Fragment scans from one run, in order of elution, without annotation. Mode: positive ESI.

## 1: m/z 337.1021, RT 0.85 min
- (185.786 28)
- (277.109 123)
- (313.145 152)
- (313.212 100)
- (314.873 133)
- (328.250 199)
- (337.105 1000)

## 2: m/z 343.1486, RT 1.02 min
- (97.069 280)
- (105.030 1000)
- (163.068 381)
- (164.084 313)
- (165.082 313)
- (183.096 313)
- (193.103 441)
- (267.022 246)
- (298.139 407)
- (305.219 517)
- (307.037 373)
- (325.027 347)
- (341.267 475)

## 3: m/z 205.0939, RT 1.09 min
- (91.951 93)
- (94.894 137)
- (115.056 111)
- (118.064 214)
- (127.983 88)
- (129.977 85)
- (131.070 114)
- (132.083 103)
- (139.066 83)
- (142.070 103)
- (146.059 240)
- (157.986 103)
- (159.094 96)
- (163.068 150)
- (170.067 72)
- (171.102 62)
- (186.957 158)
- (188.071 1000)
- (189.079 287)
- (201.170 101)
- (203.060 152)
- (205.095 204)

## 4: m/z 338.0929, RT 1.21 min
- (125.075 717)
- (132.114 750)
- (144.977 483)
- (219.163 483)
- (235.103 700)
- (244.846 350)
- (277.220 650)
- (282.202 800)
- (295.191 1000)
- (295.878 700)
- (297.706 250)
- (313.216 733)
- (317.996 533)
- (318.842 517)
- (336.189 633)

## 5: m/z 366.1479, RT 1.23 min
- (153.023 1000)
- (193.108 784)
- (235.051 530)
- (237.167 647)
- (284.134 745)
- (305.152 745)
- (306.130 784)
- (306.203 686)
- (307.734 588)
- (321.209 647)
- (325.325 784)
- (326.003 451)
- (326.226 647)
- (353.393 961)

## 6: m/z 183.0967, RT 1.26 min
- (88.863 247)
- (97.977 308)
- (113.964 315)
- (117.852 178)
- (140.993 322)
- (141.957 548)
- (141.987 294)
- (142.960 233)
- (143.958 253)
- (146.105 192)
- (159.959 226)
- (163.055 274)
- (181.083 288)
- (183.098 1000)

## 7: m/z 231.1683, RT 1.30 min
- (76.887 169)
- (100.068 695)
- (118.086 458)
- (165.960 593)
- (177.119 796)
- (183.112 525)
- (189.957 508)
- (211.097 678)
- (212.989 576)
- (216.044 559)
- (229.108 458)
- (229.151 1000)
- (229.213 678)

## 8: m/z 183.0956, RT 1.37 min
- (89.937 195)
- (97.970 563)
- (100.932 430)
- (118.946 258)
- (133.881 312)
- (139.967 148)
- (141.958 1000)
- (153.947 328)
- (157.127 430)
- (159.977 391)
- (163.946 227)
- (165.069 289)
- (165.089 242)
- (167.010 367)
- (170.052 328)
- (181.079 320)

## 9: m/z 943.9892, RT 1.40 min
- (181.082 895)
- (338.798 158)
- (402.190 1000)
- (672.755 658)
- (797.922 368)

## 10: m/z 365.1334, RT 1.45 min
- (112.954 100)
- (125.131 120)
- (130.998 138)
- (150.053 73)
- (208.025 100)
- (210.126 47)
- (220.863 111)
- (230.916 18)
- (246.093 70)
- (254.935 144)
- (256.090 85)
- (257.139 117)
- (264.257 94)
- (283.135 129)
- (284.282 132)
- (341.242 111)
- (365.134 1000)

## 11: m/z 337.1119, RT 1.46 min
- (76.958 649)
- (125.050 596)
- (127.113 930)
- (127.151 807)
- (175.050 456)
- (176.063 281)
- (179.172 860)
- (181.079 684)
- (185.011 596)
- (197.050 562)
- (198.253 842)
- (205.099 614)
- (215.217 649)
- (224.286 895)
- (243.232 456)
- (247.093 614)
- (267.057 544)
- (277.709 947)
- (284.688 1000)
- (291.267 667)
- (311.186 649)
- (317.006 368)
- (317.212 210)
- (321.884 790)
- (332.399 474)
- (335.071 579)
- (335.217 632)

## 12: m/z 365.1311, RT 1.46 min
- (125.933 97)
- (127.852 85)
- (141.156 40)
- (211.039 109)
- (253.999 85)
- (255.094 40)
- (270.895 57)
- (284.077 85)
- (300.911 62)
- (314.718 88)
- (320.158 104)
- (341.242 76)
- (363.268 78)
- (365.134 1000)

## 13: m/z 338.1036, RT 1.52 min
- (140.908 453)
- (162.801 94)
- (186.090 609)
- (190.097 734)
- (277.202 562)
- (294.234 1000)
- (294.753 406)
- (298.923 562)
- (313.152 187)
- (320.236 516)
- (321.211 844)
- (333.176 500)
- (334.005 234)
- (336.154 656)

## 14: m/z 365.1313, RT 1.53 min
- (127.037 75)
- (131.143 29)
- (135.990 64)
- (150.966 92)
- (165.015 90)
- (187.782 46)
- (216.908 42)
- (225.065 64)
- (233.132 99)
- (243.098 61)
- (246.030 79)
- (251.193 90)
- (254.167 72)
- (265.076 79)
- (275.026 92)
- (277.073 92)
- (286.177 88)
- (295.183 94)
- (303.728 118)
- (305.027 99)
- (319.150 77)
- (322.148 110)
- (323.235 61)
- (329.209 99)
- (340.103 57)
- (356.092 77)
- (362.153 57)
- (365.135 1000)

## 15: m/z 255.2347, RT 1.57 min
- (113.134 691)
- (116.938 109)
- (121.100 727)
- (137.139 691)
- (139.118 1000)
- (153.124 673)
- (213.923 582)
- (229.223 873)
- (253.105 727)

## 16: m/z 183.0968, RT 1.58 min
- (93.904 127)
- (97.964 214)
- (98.964 217)
- (106.040 172)
- (113.009 183)
- (113.960 285)
- (135.065 165)
- (139.962 146)
- (141.959 749)
- (141.982 127)
- (142.139 64)
- (142.954 195)
- (143.965 180)
- (144.094 124)
- (147.180 124)
- (148.126 154)
- (159.967 367)
- (165.095 236)
- (170.109 135)
- (180.985 172)
- (181.079 157)
- (183.098 1000)

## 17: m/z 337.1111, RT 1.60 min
- (133.930 818)
- (148.905 1000)
- (182.953 818)
- (183.137 309)
- (195.030 382)
- (199.761 782)
- (223.063 400)
- (244.995 837)
- (252.877 764)
- (267.161 582)
- (271.138 837)
- (280.136 546)
- (283.115 873)
- (288.225 800)
- (290.918 509)
- (291.115 818)
- (295.190 418)
- (297.078 709)
- (298.950 709)
- (306.242 727)
- (313.149 837)
- (314.143 473)
- (316.876 436)
- (328.264 654)
- (332.882 382)
- (334.762 546)
- (335.183 436)

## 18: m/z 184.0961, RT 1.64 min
- (86.047 234)
- (97.969 214)
- (98.966 156)
- (104.945 229)
- (113.965 240)
- (114.953 172)
- (117.076 240)
- (125.055 161)
- (125.983 229)
- (141.959 1000)
- (142.051 240)
- (144.123 161)
- (151.037 260)
- (154.912 198)
- (159.967 365)
- (161.969 214)
- (167.103 193)

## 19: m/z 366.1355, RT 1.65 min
- (188.074 467)
- (253.140 413)
- (267.278 480)
- (271.915 373)
- (282.904 213)
- (299.133 427)
- (299.990 387)
- (301.157 667)
- (308.258 453)
- (317.205 467)
- (327.741 333)
- (329.040 480)
- (340.188 347)
- (341.172 667)
- (342.169 160)
- (350.287 427)
- (366.136 1000)

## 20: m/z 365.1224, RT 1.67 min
- (160.922 911)
- (179.887 821)
- (197.064 447)
- (246.968 911)
- (255.120 643)
- (272.080 714)
- (281.183 554)
- (283.149 536)
- (296.032 214)
- (296.084 107)
- (310.197 804)
- (321.038 821)
- (330.898 821)
- (337.119 411)
- (338.974 1000)
- (359.251 107)

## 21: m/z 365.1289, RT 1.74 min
- (98.976 897)
- (136.118 707)
- (187.031 724)
- (243.102 1000)
- (342.162 621)
- (363.255 810)

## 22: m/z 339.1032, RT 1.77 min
- (174.998 149)
- (177.087 141)
- (186.780 145)
- (211.027 122)
- (272.888 161)
- (281.166 196)
- (293.985 208)
- (299.153 129)
- (303.313 177)
- (313.145 118)
- (320.375 47)
- (322.935 177)
- (323.232 114)
- (337.102 1000)
- (337.228 173)
- (339.105 345)

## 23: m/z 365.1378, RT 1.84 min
- (110.974 717)
- (159.034 773)
- (211.204 887)
- (217.938 566)
- (237.253 773)
- (303.732 887)
- (319.161 1000)
- (323.228 453)
- (324.173 604)
- (341.242 660)
- (346.179 566)
- (363.166 491)

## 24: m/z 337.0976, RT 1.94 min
- (95.081 500)
- (143.004 759)
- (160.170 431)
- (174.900 690)
- (183.110 621)
- (197.920 724)
- (200.175 535)
- (213.216 707)
- (220.074 931)
- (225.977 259)
- (238.177 569)
- (238.948 586)
- (244.992 345)
- (261.038 500)
- (261.884 1000)
- (266.936 207)
- (276.209 776)
- (317.216 172)
- (325.242 638)
- (335.155 690)
- (335.195 810)

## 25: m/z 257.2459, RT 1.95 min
- (98.052 458)
- (104.078 729)
- (111.085 687)
- (125.090 1000)
- (149.128 1000)
- (167.142 792)
- (187.166 729)
- (221.079 709)
- (239.152 833)
- (255.085 646)
- (255.174 917)

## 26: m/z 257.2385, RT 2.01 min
- (101.934 567)
- (103.073 450)
- (111.113 850)
- (124.004 750)
- (126.065 433)
- (128.987 867)
- (129.961 417)
- (137.125 567)
- (138.143 1000)
- (140.044 867)
- (146.970 784)
- (163.075 684)
- (168.147 450)
- (169.963 834)
- (171.133 433)
- (201.012 717)
- (209.161 750)
- (215.141 917)
- (216.902 617)
- (219.212 750)
- (227.058 850)
- (237.217 700)
- (237.239 784)
- (238.223 550)
- (238.244 350)
- (239.235 300)
- (255.110 583)
- (255.234 367)

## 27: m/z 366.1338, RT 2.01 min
- (159.964 301)
- (169.082 358)
- (207.113 350)
- (217.040 341)
- (247.945 195)
- (252.127 309)
- (275.937 268)
- (289.880 285)
- (303.063 382)
- (305.239 89)
- (310.162 73)
- (313.994 163)
- (319.069 325)
- (321.912 236)
- (324.194 301)
- (346.087 195)
- (362.347 309)
- (363.279 244)
- (366.138 1000)

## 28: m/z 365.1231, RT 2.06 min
- (161.840 947)
- (161.962 840)
- (164.145 714)
- (211.071 679)
- (251.859 393)
- (282.148 821)
- (284.917 821)
- (285.138 625)
- (289.118 857)
- (296.923 714)
- (297.919 1000)
- (303.091 840)
- (309.234 571)
- (323.167 732)
- (324.173 804)
- (330.906 661)
- (360.807 179)
- (362.154 268)
- (363.306 446)

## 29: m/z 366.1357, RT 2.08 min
- (127.160 110)
- (144.996 188)
- (183.031 178)
- (210.911 89)
- (214.027 215)
- (214.779 215)
- (271.056 178)
- (278.911 131)
- (280.039 168)
- (280.869 152)
- (281.133 157)
- (283.152 147)
- (292.117 188)
- (295.211 230)
- (301.036 157)
- (301.153 230)
- (307.085 215)
- (307.249 188)
- (310.116 204)
- (312.828 194)
- (323.127 188)
- (328.228 68)
- (341.194 204)
- (366.141 1000)

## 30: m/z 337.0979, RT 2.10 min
- (129.132 850)
- (206.092 367)
- (215.013 500)
- (220.124 650)
- (223.093 733)
- (234.828 567)
- (242.748 100)
- (259.808 383)
- (264.769 833)
- (266.030 700)
- (274.983 700)
- (276.129 150)
- (277.116 367)
- (297.723 1000)
- (299.291 683)
- (303.843 417)
- (309.020 600)
- (315.036 750)
- (323.228 433)
- (329.676 567)
- (335.173 600)

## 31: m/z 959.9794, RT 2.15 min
- (339.681 38)
- (420.226 236)
- (503.120 223)
- (671.765 38)
- (772.453 146)
- (792.170 223)
- (795.889 140)
- (831.554 102)
- (836.681 108)
- (842.945 287)
- (843.853 242)
- (843.962 159)
- (870.758 229)
- (882.018 153)
- (914.805 198)
- (959.976 1000)

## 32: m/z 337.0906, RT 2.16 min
- (96.933 207)
- (187.166 259)
- (196.768 586)
- (196.832 207)
- (207.002 690)
- (215.033 914)
- (227.899 431)
- (244.933 500)
- (267.080 1000)
- (305.135 431)
- (311.137 431)
- (313.149 638)
- (318.667 483)
- (323.052 500)
- (333.176 431)

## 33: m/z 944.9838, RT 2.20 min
- (113.022 444)
- (122.103 133)
- (368.980 866)
- (547.664 133)
- (560.826 577)
- (627.838 844)
- (649.648 911)
- (677.969 755)
- (688.034 1000)
- (704.324 644)
- (845.396 978)
- (865.450 489)
- (868.064 289)
- (943.438 467)
- (944.997 822)

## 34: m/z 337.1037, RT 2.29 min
- (134.913 144)
- (189.028 156)
- (206.092 152)
- (271.148 216)
- (275.062 120)
- (277.974 168)
- (279.154 168)
- (287.995 124)
- (300.918 128)
- (314.150 124)
- (335.209 136)
- (337.106 1000)

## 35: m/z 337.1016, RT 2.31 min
- (110.095 177)
- (151.113 129)
- (181.076 157)
- (187.145 177)
- (195.121 153)
- (209.054 237)
- (222.837 165)
- (223.099 112)
- (243.145 225)
- (251.815 137)
- (270.071 157)
- (285.219 165)
- (296.012 145)
- (296.053 165)
- (296.837 165)
- (300.873 153)
- (307.043 133)
- (312.184 64)
- (335.210 68)
- (337.104 1000)

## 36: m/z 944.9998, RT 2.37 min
- (238.899 875)
- (315.891 572)
- (337.206 286)
- (462.805 804)
- (632.125 500)
- (632.245 268)
- (660.157 286)
- (678.001 304)
- (762.572 1000)
- (802.534 768)
- (830.355 482)
- (857.133 107)
- (863.631 375)
- (944.988 750)

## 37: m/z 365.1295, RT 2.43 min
- (75.012 337)
- (145.092 628)
- (174.117 488)
- (175.807 570)
- (198.116 267)
- (199.176 477)
- (201.215 360)
- (219.148 465)
- (231.071 442)
- (237.063 523)
- (252.807 384)
- (257.120 407)
- (277.093 488)
- (282.011 511)
- (283.140 453)
- (290.070 477)
- (294.920 326)
- (299.677 465)
- (310.863 267)
- (319.186 488)
- (323.171 256)
- (331.206 442)
- (341.176 314)
- (341.242 314)
- (344.197 372)
- (349.011 442)
- (363.158 1000)
- (363.348 314)

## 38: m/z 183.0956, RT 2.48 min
- (97.063 339)
- (97.918 348)
- (140.950 259)
- (141.960 1000)
- (142.087 393)
- (142.130 143)
- (155.031 312)
- (159.964 491)
- (164.104 375)
- (181.079 330)
- (183.094 732)

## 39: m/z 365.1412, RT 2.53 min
- (145.190 90)
- (200.214 59)
- (237.094 129)
- (249.159 104)
- (270.012 112)
- (284.134 104)
- (292.355 121)
- (295.341 42)
- (299.177 132)
- (324.166 90)
- (329.080 129)
- (341.165 152)
- (342.239 39)
- (349.688 112)
- (352.851 112)
- (356.415 110)
- (359.764 65)
- (360.803 76)
- (361.911 56)
- (365.136 1000)

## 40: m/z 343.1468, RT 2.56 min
- (92.946 321)
- (105.034 1000)
- (135.040 339)
- (141.057 413)
- (148.987 376)
- (163.080 633)
- (251.168 422)
- (287.081 395)
- (291.091 303)
- (305.058 330)
- (341.183 339)
- (341.209 312)
- (341.264 275)
- (341.312 156)

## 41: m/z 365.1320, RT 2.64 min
- (120.080 106)
- (169.010 75)
- (175.082 164)
- (211.045 171)
- (220.068 116)
- (221.082 143)
- (244.902 215)
- (257.941 102)
- (277.116 109)
- (290.192 195)
- (300.183 102)
- (301.101 89)
- (302.138 123)
- (308.747 157)
- (319.151 89)
- (330.960 119)
- (343.979 44)
- (356.269 58)
- (361.896 44)
- (362.207 78)
- (365.134 1000)

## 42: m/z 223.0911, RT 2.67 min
- (137.058 253)
- (141.961 129)
- (177.002 175)
- (194.089 201)
- (196.947 124)
- (198.963 144)
- (207.145 289)
- (208.000 211)
- (208.057 124)
- (221.085 278)
- (221.230 180)
- (223.093 1000)

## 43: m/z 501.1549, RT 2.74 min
- (110.075 276)
- (187.014 276)
- (199.129 366)
- (225.107 246)
- (242.069 328)
- (261.134 373)
- (281.139 284)
- (299.136 343)
- (303.073 321)
- (314.065 194)
- (322.012 291)
- (335.173 284)
- (336.030 396)
- (340.140 202)
- (345.091 194)
- (349.159 261)
- (358.125 425)
- (385.221 291)
- (400.133 276)
- (405.049 202)
- (410.164 321)
- (411.084 336)
- (484.255 306)
- (493.484 455)
- (498.155 209)
- (499.106 246)
- (499.195 239)
- (501.158 1000)

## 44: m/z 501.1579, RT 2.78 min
- (94.038 125)
- (124.051 91)
- (149.194 106)
- (185.076 128)
- (187.082 125)
- (201.933 134)
- (209.003 122)
- (223.090 144)
- (235.027 122)
- (258.027 209)
- (267.116 103)
- (286.026 109)
- (286.980 147)
- (287.115 97)
- (300.077 116)
- (302.049 156)
- (329.192 109)
- (339.773 106)
- (340.945 94)
- (343.116 106)
- (357.156 106)
- (365.053 131)
- (374.110 103)
- (417.196 84)
- (494.825 112)
- (498.168 103)
- (499.533 134)
- (501.157 1000)

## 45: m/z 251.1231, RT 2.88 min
- (95.089 148)
- (118.008 212)
- (133.971 152)
- (151.035 168)
- (152.860 200)
- (153.006 180)
- (178.068 76)
- (182.064 192)
- (205.085 112)
- (205.995 196)
- (207.093 144)
- (207.113 160)
- (212.986 108)
- (223.093 120)
- (225.053 144)
- (235.021 80)
- (242.959 240)
- (249.071 168)
- (249.117 192)
- (251.121 1000)

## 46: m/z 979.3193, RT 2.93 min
- (109.027 133)
- (185.082 126)
- (186.081 136)
- (204.000 196)
- (214.109 168)
- (244.904 136)
- (317.127 136)
- (337.736 126)
- (343.090 161)
- (357.995 189)
- (369.103 115)
- (440.397 140)
- (441.178 171)
- (467.182 143)
- (471.105 122)
- (481.906 154)
- (491.381 119)
- (493.722 115)
- (500.044 168)
- (501.156 1000)
- (502.150 444)
- (503.152 182)
- (503.198 154)
- (613.138 157)
- (663.705 175)
- (738.276 140)
- (859.144 119)
- (924.152 150)

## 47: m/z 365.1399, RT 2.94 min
- (123.035 40)
- (160.044 62)
- (160.924 116)
- (168.082 105)
- (171.107 119)
- (185.113 73)
- (187.973 132)
- (216.070 111)
- (243.095 124)
- (250.087 70)
- (258.990 124)
- (272.112 65)
- (275.247 129)
- (277.026 167)
- (277.974 116)
- (282.171 76)
- (299.180 94)
- (311.130 86)
- (315.933 94)
- (316.096 116)
- (325.195 132)
- (365.135 1000)

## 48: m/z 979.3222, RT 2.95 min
- (129.105 278)
- (211.102 196)
- (265.093 172)
- (273.931 201)
- (300.104 220)
- (316.957 172)
- (317.063 201)
- (317.127 206)
- (335.811 196)
- (344.929 282)
- (400.889 153)
- (461.222 167)
- (482.142 144)
- (498.141 230)
- (501.157 1000)
- (502.163 325)
- (503.171 368)
- (504.183 177)
- (651.187 144)
- (653.088 249)
- (662.070 254)
- (737.713 206)
- (743.249 153)
- (783.149 163)
- (790.166 158)
- (821.026 268)
- (867.179 163)
- (976.367 144)

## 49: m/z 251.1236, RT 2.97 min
- (104.910 92)
- (105.069 90)
- (115.961 95)
- (116.061 131)
- (129.100 90)
- (140.066 97)
- (149.150 117)
- (169.124 95)
- (170.953 112)
- (173.133 107)
- (178.935 97)
- (187.077 95)
- (189.116 117)
- (202.193 136)
- (208.140 109)
- (213.077 109)
- (217.116 107)
- (222.074 92)
- (227.950 148)
- (228.852 126)
- (229.075 119)
- (230.040 144)
- (241.018 95)
- (241.098 117)
- (249.068 102)
- (249.112 134)
- (249.140 117)
- (251.124 1000)

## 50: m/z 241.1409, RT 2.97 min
- (87.961 360)
- (95.085 207)
- (113.062 423)
- (123.069 369)
- (128.064 423)
- (132.100 306)
- (151.074 306)
- (170.813 342)
- (185.198 207)
- (197.128 396)
- (207.132 450)
- (221.108 351)
- (223.137 342)
- (224.132 306)
- (239.130 676)
- (241.141 1000)

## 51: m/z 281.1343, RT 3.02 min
- (103.053 260)
- (120.076 719)
- (149.128 260)
- (153.089 301)
- (167.113 384)
- (178.084 192)
- (193.977 288)
- (195.013 267)
- (203.066 294)
- (209.774 158)
- (211.079 281)
- (216.135 219)
- (225.110 260)
- (243.232 281)
- (245.225 219)
- (247.093 281)
- (247.240 68)
- (251.022 377)
- (253.875 96)
- (261.076 158)
- (265.245 260)
- (279.120 288)
- (281.132 1000)

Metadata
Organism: Homo sapiens
Mass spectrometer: maXis
Method: electrospray ionization (positive), C18 reverse phase, maXis Impact
Extract: ethanol-water (1:1)
Clinical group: healthy
Material: skin swab
Project: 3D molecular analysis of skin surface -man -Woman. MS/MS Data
